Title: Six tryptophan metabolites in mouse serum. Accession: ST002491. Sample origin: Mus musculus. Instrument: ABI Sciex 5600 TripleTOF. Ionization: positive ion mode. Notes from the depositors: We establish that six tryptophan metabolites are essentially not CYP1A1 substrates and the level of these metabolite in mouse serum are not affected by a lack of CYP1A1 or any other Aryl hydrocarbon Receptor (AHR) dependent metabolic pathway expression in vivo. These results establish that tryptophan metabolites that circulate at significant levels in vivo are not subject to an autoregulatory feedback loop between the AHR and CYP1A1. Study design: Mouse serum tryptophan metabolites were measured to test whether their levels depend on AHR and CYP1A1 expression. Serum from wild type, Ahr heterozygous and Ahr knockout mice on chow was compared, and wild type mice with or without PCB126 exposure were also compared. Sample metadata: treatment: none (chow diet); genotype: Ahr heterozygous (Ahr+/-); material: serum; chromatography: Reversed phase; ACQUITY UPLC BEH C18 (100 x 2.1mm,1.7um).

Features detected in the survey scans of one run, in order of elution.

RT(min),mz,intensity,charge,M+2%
7.38,650.379,2.5e2,2,-
7.38,984.073,1.8e2,-,-
7.38,692.760,1.7e2,3,-
7.38,55.009,1.6e2,-,-
7.43,460.312,1.2e3,-,-
7.43,443.285,1.0e3,-,-
7.43,269.136,7.2e2,-,-
7.43,273.168,3.9e2,-,-
7.47,865.006,3.6e2,2,-
7.47,730.109,1.7e2,-,-
7.47,197.117,1.0e2,-,-
7.51,479.246,1.0e3,-,-
7.51,389.216,2.6e2,-,-
7.51,804.158,1.7e2,-,-
7.56,321.131,1.3e3,-,-
7.56,976.573,5.9e2,2,-
7.56,760.944,5.8e2,2,-
7.60,286.057,1.6e3,-,-
7.60,255.058,6.8e2,-,-
7.60,369.247,6.5e2,-,-
7.60,942.542,5.3e2,-,-
7.60,991.587,5.1e2,-,-
7.60,705.915,5.0e2,-,-
7.60,140.069,4.0e2,-,-
7.60,998.079,3.7e2,-,-
7.60,936.048,3.5e2,-,-
7.60,53.013,3.1e2,-,-
7.60,603.373,2.4e2,-,-
7.60,985.075,2.2e2,-,-
7.60,866.506,1.9e2,-,-
7.64,816.478,1.2e3,2,-
7.64,928.543,1.2e3,-,-
7.64,318.078,1.2e3,-,-
7.64,872.007,7.9e2,2,-
7.64,911.538,6.8e2,-,-
7.64,927.544,6.1e2,-,-
7.64,640.732,5.7e2,-,-
7.64,405.209,5.7e2,-,-
7.64,327.139,4.3e2,-,-
7.64,111.080,4.2e2,-,-
7.64,804.493,4.0e2,-,-
7.64,905.523,3.4e2,-,-
7.69,157.086,1.3e3,-,-
7.69,504.337,1.2e3,-,-
7.69,317.194,5.9e2,-,-
7.69,253.142,3.4e2,-,-
7.69,820.860,3.2e2,2,-
7.69,793.479,3.1e2,-,-
7.69,806.479,1.9e2,-,-
7.73,825.495,6.2e2,-,-
7.73,714.182,2.9e2,-,-
7.77,197.116,1.0e3,-,-
7.81,992.591,9.0e2,-,-
7.81,983.078,8.7e2,2,-
7.81,458.333,6.8e2,-,-
7.81,885.517,5.0e2,-,-
7.81,797.986,4.0e2,-,-
7.81,678.094,3.9e2,-,-
7.81,641.398,3.0e2,-,-
7.81,945.572,2.4e2,-,-
7.86,430.300,6.9e2,-,-
7.86,991.089,6.5e2,-,-
7.86,928.049,6.1e2,-,-
7.86,816.498,4.6e2,-,-
7.86,969.582,4.0e2,-,-
7.86,933.560,3.9e2,-,-
7.86,968.083,3.7e2,-,-
7.86,996.209,3.5e2,-,-
7.86,122.963,2.6e2,-,-
7.86,838.517,2.3e2,-,-
7.86,931.815,1.9e2,-,-
7.90,548.361,7.6e2,-,-
7.90,964.583,3.5e2,-,-
7.90,948.557,3.1e2,-,-
7.90,872.535,2.3e2,-,-
7.90,752.459,2.2e2,-,-
7.90,794.494,1.8e2,-,-
7.90,886.185,1.7e2,-,-
7.94,241.140,6.4e2,-,-
7.94,449.235,5.0e2,-,-
7.94,849.519,3.0e2,-,-
7.94,868.521,2.6e2,-,-
7.99,567.297,4.4e2,-,-
8.03,977.603,2.2e2,-,-
8.03,870.038,2.1e2,-,-
8.03,986.582,1.8e2,-,-
8.03,814.757,1.6e2,-,-
8.03,927.368,1.5e2,-,-
8.07,311.147,1.7e3,-,-
8.07,960.489,1.1e3,-,-
8.07,474.326,6.2e2,-,-
8.07,361.220,5.4e2,-,-
8.07,996.593,3.5e2,-,-
8.07,994.601,3.3e2,-,-
8.07,967.585,3.2e2,-,-
8.07,890.520,3.1e2,-,-
8.07,950.571,2.8e2,-,-
8.07,913.555,2.7e2,-,-
8.07,502.357,2.7e2,-,-
8.07,946.576,2.6e2,-,-
8.07,949.579,2.5e2,-,-
8.07,993.807,2.4e2,-,-
8.07,870.295,2.3e2,-,-
8.07,923.561,2.3e2,-,-
8.07,893.547,1.9e2,-,-
8.07,953.089,1.8e2,2,-
8.12,457.300,6.5e2,-,-
8.12,310.168,5.9e2,-,-
8.12,592.390,4.5e2,-,-
8.12,992.357,3.2e2,-,-
8.12,975.588,3.2e2,1,-
8.12,477.266,2.8e2,-,-
8.12,942.569,2.1e2,-,-
8.12,944.563,2.1e2,-,-
8.12,921.554,2.0e2,-,-
8.12,994.006,2.0e2,-,-
8.12,946.178,2.0e2,-,-
8.12,897.558,1.8e2,2,-
8.12,994.205,1.7e2,-,-
8.12,991.020,1.4e2,-,-
8.16,925.570,2.3e2,-,-
8.16,990.806,2.0e2,-,-
8.16,870.541,1.8e2,-,-
8.20,493.261,5.9e2,-,-
8.20,948.775,4.1e2,-,-
8.20,995.592,2.7e2,-,-
8.20,873.541,2.4e2,-,-
8.20,959.584,2.2e2,-,-
8.20,981.106,2.0e2,-,-
8.20,821.873,2.0e2,-,-
8.20,948.577,2.0e2,-,-
8.20,946.376,1.3e2,-,-
8.25,929.569,4.4e2,-,-
8.25,984.806,3.5e2,-,-
8.25,617.260,3.4e2,-,-
8.25,982.597,3.2e2,-,-
8.25,999.605,2.8e2,-,-
8.25,985.208,2.6e2,-,-
8.25,375.199,2.1e2,-,-
8.29,341.156,1.8e2,-,-
8.29,963.591,1.8e2,-,-
8.33,641.371,1.4e3,-,-
8.33,405.246,1.1e3,1,-
8.33,501.327,7.3e2,-,-
8.33,518.353,6.2e2,-,-
8.33,332.181,5.9e2,-,-
8.33,227.128,5.5e2,-,-
8.33,245.138,4.7e2,-,-
8.33,636.417,3.1e2,-,-
8.33,987.604,2.9e2,-,-
8.33,383.264,2.7e2,-,-
8.33,970.573,2.1e2,-,-
8.38,197.117,1.6e3,-,-
8.38,195.099,1.2e3,-,-
8.38,151.111,2.0e2,-,-
8.42,313.162,9.6e2,-,-
8.42,283.152,7.6e2,-,-
8.46,202.217,7.7e2,-,-
8.46,537.287,5.6e2,-,-
8.46,367.023,4.1e2,-,-
8.46,416.996,2.9e2,-,-
8.46,339.171,2.0e2,-,-
8.46,255.160,1.5e2,-,-
8.46,989.593,1.3e2,-,-
8.46,249.185,7.2e1,-,-
8.51,354.195,7.9e2,-,-
8.51,685.396,7.8e2,-,-
8.51,562.378,7.5e2,-,-
8.51,427.290,4.2e2,-,-
8.51,96.960,3.3e2,-,-
8.51,655.349,2.2e2,-,-
8.51,962.601,2.1e2,-,-
8.51,239.126,2.0e2,-,-
8.51,359.203,2.0e2,-,-
8.51,98.961,1.5e2,-,-
8.51,143.958,1.5e2,-,-
8.51,72.936,1.1e2,-,-
8.55,449.271,1.4e3,-,-
8.55,545.353,6.1e2,-,-
8.55,209.117,4.2e2,-,-
8.55,295.158,3.7e2,-,-
8.55,419.224,3.3e2,-,-
8.55,117.934,2.8e2,-,-
8.55,565.316,2.7e2,-,-
8.55,281.136,2.7e2,-,-
8.55,186.956,1.6e2,-,-
8.59,444.314,4.6e2,-,-
8.59,213.110,3.2e2,-,-
8.59,128.950,2.8e2,-,-
8.59,413.266,1.8e2,-,-
8.59,236.939,1.4e2,-,-
8.59,329.159,1.4e2,-,-
8.59,82.996,9.3e1,-,-
8.63,157.122,7.3e2,-,-
8.68,317.177,4.0e2,-,-
8.72,211.094,2.3e2,-,-
8.72,403.229,1.8e2,-,-
8.76,542.213,1.3e3,-,-
8.76,327.177,1.0e3,-,-
8.76,266.127,1.0e3,-,-
